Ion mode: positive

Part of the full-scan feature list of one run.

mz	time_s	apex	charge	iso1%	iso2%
524.204	132	5.7e1	-	-	-
138.983	133	3.2e1	-	-	-
141.961	134	3.9e1	-	-	-
416.196	135	9.1e2	-	-	-
146.062	139	4.5e1	-	-	-
141.965	139	4.5e1	-	-	-
137.967	139	3.1e1	-	-	-
184.990	145	7.3e1	-	-	-
141.961	150	3.7e1	-	-	-
328.180	151	2.2e2	1	19	-
166.087	152	3.7e2	-	-	-
120.083	152	1.9e2	-	-	-
552.219	152	9.0e1	-	-	-
145.955	156	8.6e1	-	-	-
142.992	156	3.4e1	-	-	-
186.972	158	6.9e1	-	-	-
100.013	158	3.2e1	-	-	-
138.983	160	4.5e1	-	-	-
133.977	160	3.3e1	-	-	-
520.195	162	1.1e2	-	-	-
224.131	164	3.2e2	-	-	-
115.966	164	1.5e2	-	-	-
417.137	166	3.8e2	-	-	-
237.073	166	3.2e2	-	-	-
414.220	167	1.7e2	-	-	-
536.032	170	4.7e2	1	22	-
238.097	170	3.6e2	-	-	-
458.209	170	1.1e2	-	-	-
138.980	171	4.2e1	-	-	-
140.954	173	3.7e1	-	-	-
145.958	174	6.7e1	-	-	-
138.984	174	4.6e1	-	-	-
310.163	175	3.1e2	2	35	-
117.963	175	6.5e1	-	-	-
186.967	175	5.6e1	-	-	-
100.510	176	1.5e2	-	-	-
158.965	180	7.3e1	-	-	-
140.996	180	5.1e1	-	-	-
180.052	184	1.2e3	-	-	-
536.137	184	1.1e3	-	-	-
324.097	184	7.9e2	-	-	-
763.170	184	7.6e2	1	26	31
162.043	184	4.5e2	-	-	-
374.081	184	4.4e2	-	-	-
132.050	184	3.8e2	-	-	-
616.097	184	3.5e2	1	24	-
343.114	184	3.2e2	-	-	-
538.136	184	2.4e2	-	-	-
344.110	184	2.3e2	-	-	-
899.053	184	2.3e2	-	-	-
1240.158	184	1.7e2	-	-	-
114.040	184	1.6e2	-	-	-
181.060	184	1.5e2	-	-	-
182.051	184	1.5e2	-	-	-
1037.161	184	1.1e2	-	-	-
771.982	184	1.1e2	-	-	-
164.041	184	4.7e1	-	-	-
901.049	185	1.8e2	-	-	-
326.096	185	1.1e2	-	-	-
475.992	185	6.5e1	-	-	-
669.011	185	5.0e1	-	-	-
128.055	185	4.0e1	-	-	-
766.967	185	3.2e1	-	-	-
477.987	186	8.3e2	1	21	55
481.983	186	1.2e2	-	-	-
395.023	186	1.1e2	-	-	-
916.074	186	9.0e1	1	52	80
474.979	186	8.9e1	-	-	-
1054.931	186	6.0e1	-	-	-
451.983	186	5.6e1	-	-	-
449.986	186	4.5e1	-	-	-
475.986	187	7.0e1	-	-	-
398.031	187	6.6e1	-	-	-
516.992	187	5.5e1	-	-	-
470.990	187	3.1e1	-	-	-
237.085	191	7.9e1	-	-	-
146.062	191	5.3e1	-	-	-
296.151	192	1.0e3	1	22	-
295.146	192	2.2e2	-	-	-
145.956	192	6.2e1	-	-	-
101.968	192	4.0e1	-	-	-
146.066	192	3.7e1	-	-	-
638.292	194	1.8e2	-	-	-
137.967	194	3.2e1	-	-	-
184.990	195	5.4e1	-	-	-
133.979	195	3.3e1	-	-	-
143.962	196	1.3e2	-	-	-
145.959	196	5.8e1	-	-	-
115.966	197	1.3e2	-	-	-
140.959	197	3.7e1	-	-	-
696.298	198	5.0e2	1	37	-
117.963	199	6.7e1	-	-	-
141.964	199	3.3e1	-	-	-
451.223	201	2.8e2	-	-	-
470.090	201	1.5e2	-	-	-
218.125	201	7.1e1	-	-	-
550.047	202	7.1e2	1	25	50
415.172	202	6.7e2	-	-	-
416.168	202	4.0e2	-	-	-
381.145	202	3.4e2	-	-	-
548.045	202	1.0e2	-	-	-
296.157	202	5.6e1	-	-	-
468.084	202	3.4e1	-	-	-
504.998	203	2.4e2	-	-	-
207.063	203	2.2e2	-	-	-
369.117	203	1.6e2	-	-	-
310.027	203	5.6e1	-	-	-
130.068	204	2.5e2	-	-	-
1342.305	207	4.7e1	-	-	-
1253.171	207	3.4e1	-	-	-
154.968	207	3.3e1	-	-	-
140.995	209	5.2e1	-	-	-
140.956	211	4.5e1	-	-	-
757.228	212	4.9e2	-	-	-
758.241	212	1.8e2	-	-	-
117.962	212	7.5e1	-	-	-
100.013	212	3.6e1	-	-	-
893.193	213	2.6e2	-	-	-
101.968	214	4.4e1	-	-	-
141.962	214	4.3e1	-	-	-
101.509	215	3.4e1	-	-	-
668.303	216	5.4e2	-	-	-
184.990	216	5.2e1	-	-	-
141.958	216	3.7e1	-	-	-
137.969	217	3.8e1	-	-	-
138.982	218	4.6e1	-	-	-
143.962	219	1.4e2	1	6	-
646.293	219	7.4e1	-	-	-
133.978	219	4.1e1	-	-	-
115.967	220	1.4e2	-	-	-
619.333	225	1.5e3	1	34	-
328.158	225	4.4e1	-	-	-
309.159	226	9.1e2	-	-	-
1054.416	226	7.1e2	-	-	-
312.166	226	6.7e2	-	-	-
311.676	226	6.4e2	-	-	-
311.434	226	4.6e2	-	-	-
492.007	226	4.0e2	-	-	-
326.168	226	3.3e2	1	16	-
194.070	226	3.2e2	-	-	-
252.101	226	2.5e2	1	19	-
356.130	226	2.0e2	-	-	-
310.805	226	1.7e2	-	-	-
311.795	226	1.5e2	-	-	-
342.164	226	1.1e2	-	-	-
295.145	226	7.6e1	-	-	-
409.040	226	6.8e1	-	-	-
325.165	226	6.2e1	-	-	-
358.154	226	5.0e1	-	-	-
251.093	228	1.0e3	-	-	-
878.135	228	6.3e2	1	31	57
225.079	228	3.0e2	-	-	-
876.133	228	9.1e1	-	-	-
294.137	228	8.8e1	-	-	-
495.004	228	5.1e1	-	-	-
207.065	229	8.8e2	-	-	-
694.282	229	1.6e2	1	37	19
208.075	229	1.5e2	-	-	-
440.049	229	9.2e1	-	-	-
176.974	229	9.0e1	-	-	-
236.995	229	6.6e1	-	-	-
224.069	229	5.8e1	-	-	-
387.134	229	4.9e1	-	-	-
489.064	230	1.5e2	-	-	-
311.290	230	4.1e1	-	-	-
138.984	233	4.5e1	-	-	-
476.233	234	1.6e3	-	-	-
607.031	234	1.3e2	-	-	-
524.063	234	3.0e1	-	-	-
773.227	235	3.3e2	-	-	-
140.956	235	3.1e1	-	-	-
251.098	236	2.0e2	-	-	-
325.162	236	8.7e1	-	-	-
295.149	236	3.4e1	-	-	-
310.678	237	6.7e2	-	-	-
489.064	237	6.5e1	-	-	-
611.169	238	8.3e3	-	-	-
613.181	238	5.1e2	-	-	-
449.116	238	5.0e2	1	24	-
207.068	238	2.9e2	-	-	-
505.039	238	9.6e1	-	-	-
665.094	238	6.4e1	-	-	-
145.053	238	3.6e1	-	-	-
720.349	239	9.8e3	1	27	7
558.288	239	1.6e3	1	36	9
752.334	239	1.9e2	-	-	-
386.128	239	1.1e2	-	-	-
736.339	239	1.0e2	-	-	-
387.133	239	7.9e1	1	15	-
590.277	239	3.7e1	-	-	-
690.336	240	6.5e1	-	-	-
139.992	240	3.5e1	-	-	-
143.963	243	1.2e2	-	-	-
581.158	243	4.1e1	-	-	-
620.282	244	7.6e2	1	32	7
757.232	244	2.8e2	1	36	-
458.228	244	1.2e2	-	-	-
140.955	245	4.8e1	-	-	-
101.012	246	3.1e1	-	-	-
207.069	247	3.9e2	-	-	-
